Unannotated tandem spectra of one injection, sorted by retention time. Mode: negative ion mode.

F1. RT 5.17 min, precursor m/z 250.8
[188.9, 75],[188.9, 100]

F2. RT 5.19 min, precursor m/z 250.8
[207.0, 100]

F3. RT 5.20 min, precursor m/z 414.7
[258.8, 1],[254.8, 9],[253.8, 2],[252.8, 100],[250.8, 42],[248.8, 2],[240.7, 2],[230.9, 1],[212.9, 1],[210.9, 1],[204.9, 3],[202.9, 1],[160.9, 2],[158.9, 3],[138.0, 1]

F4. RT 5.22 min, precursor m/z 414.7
[254.8, 9],[252.8, 100],[250.8, 51],[248.8, 2],[240.8, 3],[212.9, 1],[208.8, 2],[159.0, 3]

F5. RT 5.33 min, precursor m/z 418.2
[418.2, 100],[294.9, 43],[281.1, 48],[254.8, 69],[252.8, 45],[201.1, 45],[200.1, 39],[190.1, 55],[126.9, 66]

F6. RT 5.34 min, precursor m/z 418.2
[418.2, 100],[252.7, 58],[190.1, 75]

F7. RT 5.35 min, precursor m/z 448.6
[159.0, 100]

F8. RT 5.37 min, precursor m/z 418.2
[418.2, 100],[252.8, 62],[190.1, 40],[163.1, 60]

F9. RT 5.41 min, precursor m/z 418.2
[418.2, 100],[252.1, 27],[201.1, 17],[190.1, 51],[163.1, 25]

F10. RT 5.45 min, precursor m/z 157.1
[157.1, 100],[117.0, 80]

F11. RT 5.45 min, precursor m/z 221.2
[221.2, 100]

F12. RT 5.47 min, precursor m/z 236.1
[192.1, 100],[177.1, 78]

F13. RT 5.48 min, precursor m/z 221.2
[221.2, 100]

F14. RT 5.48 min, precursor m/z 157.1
[116.9, 100]

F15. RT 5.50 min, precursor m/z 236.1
[192.1, 100]

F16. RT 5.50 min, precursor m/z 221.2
[221.2, 100]

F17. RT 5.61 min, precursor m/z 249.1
[249.1, 100]

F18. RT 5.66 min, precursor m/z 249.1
[249.1, 100]

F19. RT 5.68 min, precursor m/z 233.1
[233.1, 67],[110.0, 100]

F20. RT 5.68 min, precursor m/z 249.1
[249.1, 100],[188.9, 71]

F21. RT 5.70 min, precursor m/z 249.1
[249.1, 100]

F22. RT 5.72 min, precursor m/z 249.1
[249.1, 100]

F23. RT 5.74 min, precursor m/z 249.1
[249.1, 100]

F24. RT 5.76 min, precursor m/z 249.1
[249.1, 100]

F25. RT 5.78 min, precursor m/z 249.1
[249.1, 100]

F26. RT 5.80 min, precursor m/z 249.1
[249.1, 100]

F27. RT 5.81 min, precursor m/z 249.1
[249.1, 100],[206.2, 21]

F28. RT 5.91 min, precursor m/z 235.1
[113.3, 100]

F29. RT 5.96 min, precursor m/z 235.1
[235.1, 100]

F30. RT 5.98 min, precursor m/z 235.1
[235.1, 100]

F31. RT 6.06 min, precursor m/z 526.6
[250.8, 56],[126.9, 100]

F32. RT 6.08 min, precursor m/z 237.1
[237.1, 100]

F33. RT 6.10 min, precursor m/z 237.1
[237.1, 100]

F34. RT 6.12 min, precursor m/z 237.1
[237.1, 100]

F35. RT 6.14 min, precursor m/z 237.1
[237.1, 100],[203.1, 24]

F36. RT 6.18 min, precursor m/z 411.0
[284.1, 18],[283.1, 16],[126.9, 100]

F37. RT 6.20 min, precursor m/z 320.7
[237.1, 100]

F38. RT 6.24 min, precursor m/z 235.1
[177.1, 100]

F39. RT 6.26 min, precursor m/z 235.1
[235.1, 87],[220.1, 74],[218.1, 100],[177.1, 74]

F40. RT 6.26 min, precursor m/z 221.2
[221.2, 100]

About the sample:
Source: Asparagopsis taxiformis
Acquired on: Bruker timsTOF
Preparation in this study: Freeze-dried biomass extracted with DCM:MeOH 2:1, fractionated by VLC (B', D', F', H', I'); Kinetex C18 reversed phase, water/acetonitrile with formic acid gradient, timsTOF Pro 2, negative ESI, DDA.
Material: gametophyte thalli
Time: Summer
Sampling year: 2023
Sample: chromatography: Reversed phase; Phenomenex Kinetex C18 (50 x 2.1mm,1.7um); site: Shikmona
Project: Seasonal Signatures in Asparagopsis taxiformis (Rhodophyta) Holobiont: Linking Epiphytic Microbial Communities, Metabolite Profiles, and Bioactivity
